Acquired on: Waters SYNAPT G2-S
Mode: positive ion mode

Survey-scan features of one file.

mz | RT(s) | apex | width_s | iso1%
195.912 | 95 | 3.6e3 | 41 | -
151.922 | 95 | 1.4e3 | 37 | -
236.939 | 95 | 1.1e3 | 40 | -
250.900 | 95 | 1.0e3 | 28 | -
247.884 | 95 | 7.6e2 | 28 | -
114.971 | 95 | 7.5e2 | 40 | -
254.068 | 95 | 6.9e2 | 23 | -
184.885 | 95 | 6.2e2 | 37 | -
150.915 | 95 | 5.8e2 | 33 | -
142.967 | 95 | 5.6e2 | 36 | -
179.917 | 95 | 5.4e2 | 28 | -
177.958 | 95 | 5.1e2 | 48 | -
414.270 | 95 | 4.9e2 | 36 | -
149.023 | 95 | 4.9e2 | 20 | -
116.974 | 95 | 4.2e2 | 33 | -
125.986 | 95 | 3.7e2 | 41 | -
199.180 | 95 | 3.3e2 | 23 | -
190.933 | 100 | 3.3e3 | 45 | -
208.944 | 100 | 1.5e3 | 37 | -
241.015 | 100 | 1.2e3 | 20 | -
192.948 | 100 | 9.7e2 | 40 | -
141.984 | 100 | 8.2e2 | 52 | -
170.097 | 100 | 6.0e2 | 57 | -
286.922 | 100 | 5.6e2 | 20 | -
309.935 | 100 | 5.1e2 | 33 | -
210.932 | 100 | 5.1e2 | 36 | -
223.907 | 100 | 4.9e2 | 25 | -
195.110 | 100 | 3.5e2 | 20 | -
213.922 | 100 | 3.4e2 | 16 | -
102.955 | 100 | 1.8e2 | 20 | -
268.910 | 103 | 3.2e3 | 33 | 17
191.940 | 103 | 1.9e3 | 45 | -
167.917 | 103 | 1.5e3 | 41 | -
245.894 | 103 | 1.4e3 | 28 | -
112.956 | 103 | 1.1e3 | 45 | -
158.962 | 103 | 8.7e2 | 40 | -
138.964 | 103 | 4.8e2 | 36 | -
193.131 | 103 | 4.1e2 | 20 | -
227.884 | 103 | 3.8e2 | 25 | -
130.967 | 108 | 1.2e3 | 45 | -
